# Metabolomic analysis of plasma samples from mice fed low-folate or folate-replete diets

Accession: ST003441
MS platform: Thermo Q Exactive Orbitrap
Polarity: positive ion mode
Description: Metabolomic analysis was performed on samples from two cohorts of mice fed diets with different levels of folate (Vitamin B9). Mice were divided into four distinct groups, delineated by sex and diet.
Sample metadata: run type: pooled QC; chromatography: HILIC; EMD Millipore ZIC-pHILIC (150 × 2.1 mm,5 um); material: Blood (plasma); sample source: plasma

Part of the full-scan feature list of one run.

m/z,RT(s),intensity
166.117,375,7.2e4
111.044,375,6.8e4
146.977,375,6.6e4
145.979,375,5.8e4
216.124,375,5.4e4
194.137,375,5.3e4
164.067,375,4.9e4
177.128,375,4.8e4
169.142,375,4.3e4
123.964,376,1.7e5
181.097,376,7.0e4
137.071,376,6.9e4
147.102,376,6.0e4
127.112,376,5.1e4
232.118,376,4.4e4
473.178,377,2.8e5
74.096,377,1.8e5
105.954,377,1.8e5
151.112,377,1.0e5
185.165,377,1.0e5
113.090,377,7.8e4
212.897,377,6.9e4
173.081,377,6.5e4
336.147,377,6.1e4
438.179,377,5.9e4
169.072,377,5.5e4
251.047,379,1.2e5
151.057,379,8.2e4
500.890,379,7.5e4
397.915,379,5.0e4
136.097,379,4.9e4
125.036,379,4.6e4
267.134,380,1.5e5
277.199,380,1.4e5
84.081,380,8.5e4
259.020,380,7.3e4
123.117,380,6.7e4
504.862,380,6.6e4
150.107,380,5.6e4
155.069,381,3.1e5
240.142,381,1.8e5
146.081,381,1.3e5
117.057,381,1.3e5
81.045,381,1.2e5
87.026,381,1.0e5
460.148,381,9.4e4
228.036,381,7.8e4
462.146,381,6.9e4
179.064,381,6.8e4
300.144,381,6.6e4
71.085,381,6.2e4
101.096,381,6.0e4
144.077,381,5.7e4
143.073,382,1.5e5
194.022,382,1.3e5
416.184,383,1.9e5
253.007,383,1.2e5
205.107,383,1.1e5
134.031,383,1.0e5
107.065,383,9.5e4
189.067,383,9.1e4
200.036,383,8.2e4
265.035,383,8.1e4
79.021,383,6.8e4
532.269,383,6.5e4
122.096,383,5.4e4
140.044,385,1.6e5
115.054,385,1.4e5
151.058,385,1.2e5
212.076,385,1.1e5
283.074,385,9.0e4
212.068,385,8.8e4
240.123,385,8.1e4
155.075,385,6.0e4
91.054,385,5.8e4
87.104,385,5.8e4
211.981,385,5.5e4
205.174,385,5.2e4
184.133,385,4.8e4
143.073,386,2.1e5
409.186,386,1.8e5
142.065,386,1.4e5
160.076,386,1.3e5
283.165,386,1.1e5
206.094,386,1.0e5
212.119,386,8.4e4
194.081,386,6.2e4
820.265,386,5.6e4
130.123,386,5.2e4
168.113,386,5.1e4
524.216,386,4.6e4
130.065,387,2.1e5
188.062,387,2.0e5
155.045,387,1.7e5
212.078,387,1.6e5
215.103,387,1.2e5
220.182,387,1.0e5
142.069,387,9.2e4
155.082,387,8.0e4
98.060,387,7.8e4
